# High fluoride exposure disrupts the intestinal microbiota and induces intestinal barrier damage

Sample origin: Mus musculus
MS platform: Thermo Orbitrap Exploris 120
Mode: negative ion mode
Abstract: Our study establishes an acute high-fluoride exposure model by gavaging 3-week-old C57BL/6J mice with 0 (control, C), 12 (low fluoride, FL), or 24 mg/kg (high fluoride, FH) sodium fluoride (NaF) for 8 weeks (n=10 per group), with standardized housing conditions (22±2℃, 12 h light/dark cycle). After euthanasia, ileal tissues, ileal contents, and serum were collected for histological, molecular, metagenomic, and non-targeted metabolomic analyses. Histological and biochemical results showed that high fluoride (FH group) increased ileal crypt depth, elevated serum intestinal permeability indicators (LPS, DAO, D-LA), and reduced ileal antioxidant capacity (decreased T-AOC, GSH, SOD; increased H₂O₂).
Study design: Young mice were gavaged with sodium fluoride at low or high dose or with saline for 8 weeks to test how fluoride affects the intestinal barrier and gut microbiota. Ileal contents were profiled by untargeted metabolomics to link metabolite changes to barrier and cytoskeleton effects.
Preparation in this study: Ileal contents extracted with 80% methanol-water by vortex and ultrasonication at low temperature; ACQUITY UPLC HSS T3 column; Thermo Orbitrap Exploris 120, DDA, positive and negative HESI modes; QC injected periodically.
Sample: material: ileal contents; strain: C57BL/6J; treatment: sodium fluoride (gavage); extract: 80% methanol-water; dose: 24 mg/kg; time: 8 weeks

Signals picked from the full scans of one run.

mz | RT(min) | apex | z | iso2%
391.247 | 4.42 | 4.9e5 | - | -
241.092 | 4.42 | 4.6e5 | - | -
523.199 | 4.42 | 3.7e5 | - | -
909.502 | 4.43 | 2.3e6 | 1 | -
893.507 | 4.43 | 2.1e6 | 1 | -
387.147 | 4.43 | 1.1e6 | 1 | -
509.219 | 4.43 | 9.8e5 | 1 | -
416.246 | 4.43 | 9.3e5 | - | -
829.545 | 4.43 | 9.0e5 | - | -
478.210 | 4.43 | 6.1e5 | - | -
402.232 | 4.43 | 4.4e5 | - | -
92.396 | 4.43 | 4.1e5 | - | -
101.280 | 4.43 | 3.8e5 | - | -
543.262 | 4.43 | 1.6e6 | 1 | -
525.215 | 4.43 | 1.6e6 | 1 | -
755.529 | 4.43 | 1.3e6 | 1 | -
394.244 | 4.43 | 1.3e6 | 1 | -
441.195 | 4.43 | 7.8e5 | - | -
429.260 | 4.43 | 3.7e5 | - | -
367.225 | 4.44 | 2.5e6 | 1 | -
500.759 | 4.44 | 2.1e6 | 2 | -
476.300 | 4.44 | 1.3e6 | 1 | -
507.204 | 4.44 | 1.1e6 | 1 | -
975.480 | 4.44 | 1.1e6 | 1 | -
415.178 | 4.44 | 7.5e5 | - | -
99.504 | 4.44 | 7.3e5 | - | -
449.183 | 4.44 | 7.0e5 | - | -
305.021 | 4.44 | 6.6e5 | - | -
865.523 | 4.44 | 6.0e5 | - | -
135.894 | 4.44 | 5.3e5 | - | -
497.311 | 4.44 | 4.7e5 | - | -
368.970 | 4.44 | 4.7e5 | - | -
121.810 | 4.44 | 4.2e5 | - | -
372.138 | 4.44 | 3.8e5 | - | -
328.148 | 4.44 | 3.7e5 | - | -
490.236 | 4.44 | 2.6e6 | 1 | -
539.098 | 4.44 | 2.2e6 | 1 | -
429.886 | 4.44 | 2.1e6 | - | -
739.535 | 4.44 | 2.0e6 | 1 | 13
75.009 | 4.44 | 1.7e6 | - | -
431.883 | 4.44 | 1.7e6 | 1 | 33
431.173 | 4.44 | 1.5e6 | 1 | -
371.152 | 4.44 | 1.1e6 | - | -
431.642 | 4.44 | 8.7e5 | - | -
992.505 | 4.44 | 7.1e5 | 1 | -
547.268 | 4.44 | 6.6e5 | - | -
475.267 | 4.44 | 5.6e5 | - | -
830.549 | 4.44 | 4.9e5 | - | -
555.210 | 4.44 | 4.3e5 | - | -
523.145 | 4.44 | 4.1e5 | - | -
553.302 | 4.44 | 3.9e5 | - | -
99.615 | 4.44 | 3.7e5 | - | -
119.035 | 4.44 | 3.7e5 | - | -
517.317 | 4.44 | 2.2e6 | 1 | -
587.161 | 4.44 | 2.2e6 | 1 | -
914.523 | 4.44 | 6.7e5 | - | -
583.311 | 4.44 | 4.3e5 | - | -
309.642 | 4.44 | 4.1e5 | - | -
525.139 | 4.45 | 5.2e5 | - | -
332.041 | 4.45 | 4.1e5 | - | -
533.242 | 4.45 | 3.7e5 | - | -
529.283 | 4.45 | 2.6e6 | 1 | -
242.176 | 4.45 | 1.9e6 | - | -
329.066 | 4.45 | 1.2e6 | - | -
901.583 | 4.45 | 7.2e5 | 1 | -
632.327 | 4.45 | 6.0e5 | - | -
244.069 | 4.45 | 4.8e5 | - | -
605.308 | 4.46 | 3.0e6 | 1 | 37
993.614 | 4.46 | 1.4e6 | 1 | 21
581.787 | 4.46 | 8.2e5 | 2 | -
637.319 | 4.46 | 5.5e5 | 1 | -
669.256 | 4.46 | 5.3e5 | - | -
615.337 | 4.46 | 4.1e5 | - | -
297.127 | 4.46 | 3.6e5 | - | -
961.518 | 4.46 | 9.5e5 | 1 | -
439.179 | 4.46 | 7.8e5 | - | -
469.226 | 4.46 | 7.3e5 | - | -
589.162 | 4.46 | 7.1e5 | 1 | -
462.285 | 4.46 | 4.6e5 | - | -
687.268 | 4.47 | 1.7e6 | 1 | 15
341.072 | 4.47 | 9.3e5 | - | -
417.158 | 4.47 | 5.5e5 | - | -
737.519 | 4.47 | 1.4e6 | 1 | -
496.327 | 4.47 | 9.4e5 | 1 | -
508.327 | 4.47 | 8.5e5 | - | -
101.933 | 4.47 | 7.2e5 | - | -
416.210 | 4.47 | 6.1e5 | 1 | -
943.508 | 4.47 | 5.7e5 | 1 | -
517.174 | 4.47 | 4.1e5 | - | -
899.571 | 4.48 | 2.7e6 | 1 | -
475.290 | 4.48 | 1.6e6 | - | -
417.248 | 4.48 | 1.2e6 | 1 | -
377.105 | 4.48 | 9.9e5 | 1 | -
538.247 | 4.48 | 7.3e5 | - | -
478.293 | 4.48 | 6.1e5 | - | -
571.289 | 4.48 | 5.7e5 | 1 | -
330.138 | 4.48 | 3.8e5 | - | -
545.278 | 4.48 | 2.9e6 | 1 | -
449.254 | 4.48 | 2.7e6 | - | -
251.095 | 4.48 | 2.5e6 | 1 | -
403.248 | 4.48 | 2.1e6 | 1 | -
891.492 | 4.48 | 7.0e5 | - | -
427.163 | 4.48 | 5.4e5 | - | -
556.330 | 4.48 | 4.3e5 | - | -
703.408 | 4.48 | 4.3e5 | 1 | -
405.264 | 4.49 | 2.5e6 | 1 | -
815.460 | 4.49 | 1.2e6 | 1 | -
454.097 | 4.49 | 1.1e6 | 1 | 63
442.280 | 4.49 | 1.0e6 | 1 | -
236.072 | 4.49 | 9.5e5 | - | -
487.198 | 4.49 | 6.6e5 | - | -
494.068 | 4.49 | 6.6e5 | - | -
491.104 | 4.49 | 6.4e5 | 1 | -
90.832 | 4.49 | 5.6e5 | - | -
448.131 | 4.49 | 5.1e5 | - | -
490.074 | 4.49 | 1.9e6 | 1 | 98
733.488 | 4.49 | 6.3e5 | 1 | -
221.085 | 4.49 | 5.8e5 | - | -
735.503 | 4.49 | 5.7e5 | 1 | -
503.321 | 4.49 | 4.1e5 | - | -
581.336 | 4.49 | 3.6e5 | - | -
447.168 | 4.50 | 2.3e6 | 1 | -
461.736 | 4.50 | 1.3e6 | 2 | -
434.221 | 4.50 | 1.1e6 | - | -
450.256 | 4.50 | 7.2e5 | - | -
529.083 | 4.50 | 5.5e5 | 1 | -
477.163 | 4.50 | 5.2e5 | - | -
681.455 | 4.50 | 3.8e5 | - | -
721.419 | 4.50 | 3.7e5 | - | -
73.275 | 4.50 | 3.6e5 | - | -
397.220 | 4.50 | 9.0e5 | - | -
153.868 | 4.50 | 7.1e5 | - | -
201.802 | 4.50 | 6.8e5 | - | -
252.073 | 4.50 | 4.5e5 | - | -
703.238 | 4.50 | 4.5e5 | - | -
861.539 | 4.50 | 3.8e5 | - | -
277.769 | 4.51 | 1.2e6 | 1 | 93
485.290 | 4.51 | 9.9e5 | 1 | -
544.258 | 4.51 | 7.7e5 | - | -
481.316 | 4.51 | 4.0e5 | - | -
501.284 | 4.51 | 3.7e5 | - | -
473.093 | 4.51 | 7.9e5 | - | -
155.865 | 4.51 | 5.6e5 | - | -
192.928 | 4.51 | 4.4e5 | - | -
705.423 | 4.51 | 4.1e5 | - | -
241.793 | 4.51 | 4.0e5 | - | -
307.118 | 4.51 | 3.9e5 | - | -
607.420 | 4.51 | 3.6e5 | - | -
227.128 | 4.52 | 5.8e5 | - | -
306.170 | 4.52 | 4.4e5 | - | -
478.315 | 4.52 | 4.5e5 | 1 | -
564.226 | 4.52 | 8.6e5 | 1 | -
527.267 | 4.52 | 6.3e5 | - | -
503.312 | 4.52 | 6.0e5 | - | -
952.545 | 4.52 | 5.9e5 | 1 | -
528.271 | 4.52 | 4.0e5 | - | -
831.561 | 4.53 | 2.7e6 | 1 | 17
359.207 | 4.53 | 5.4e5 | - | -
557.205 | 4.53 | 4.4e5 | - | -
872.588 | 4.53 | 1.3e6 | 1 | -
555.211 | 4.53 | 1.1e6 | - | -
498.314 | 4.53 | 4.6e5 | - | -
99.503 | 4.53 | 4.3e5 | - | -
503.249 | 4.53 | 4.1e5 | - | -
568.121 | 4.53 | 4.0e5 | - | -
939.585 | 4.53 | 3.9e5 | - | -
594.212 | 4.53 | 3.9e5 | - | -
851.543 | 4.54 | 2.9e6 | 1 | 51
500.759 | 4.54 | 2.7e6 | 2 | -
90.731 | 4.54 | 2.3e6 | - | -
351.216 | 4.54 | 1.6e6 | - | -
475.267 | 4.54 | 1.4e6 | 1 | -
704.903 | 4.54 | 1.3e6 | 2 | -
470.275 | 4.54 | 1.3e6 | 1 | -
837.548 | 4.54 | 9.0e5 | 1 | -
90.618 | 4.54 | 8.4e5 | - | -
113.322 | 4.54 | 7.4e5 | - | -
917.492 | 4.54 | 6.1e5 | 1 | -
412.137 | 4.54 | 6.0e5 | - | -
533.310 | 4.54 | 5.2e5 | - | -
483.295 | 4.54 | 4.4e5 | - | -
371.243 | 4.54 | 4.2e5 | - | -
829.545 | 4.54 | 9.6e5 | 1 | -
343.211 | 4.54 | 6.3e5 | - | -
536.297 | 4.54 | 6.0e5 | 1 | -
90.842 | 4.54 | 5.2e5 | - | -
781.452 | 4.54 | 5.1e5 | - | -
99.504 | 4.54 | 4.4e5 | - | -
570.118 | 4.54 | 4.0e5 | - | -
561.314 | 4.54 | 3.7e5 | - | -
365.033 | 4.54 | 3.7e5 | - | -
448.306 | 4.54 | 3.6e5 | - | -
833.517 | 4.55 | 6.0e5 | - | -
733.488 | 4.55 | 5.6e5 | - | -
607.129 | 4.55 | 3.7e5 | - | -
90.171 | 4.55 | 1.6e6 | - | -
90.283 | 4.55 | 8.2e5 | - | -
414.231 | 4.55 | 6.3e5 | - | -
848.515 | 4.55 | 5.7e5 | - | -
442.225 | 4.55 | 4.8e5 | - | -
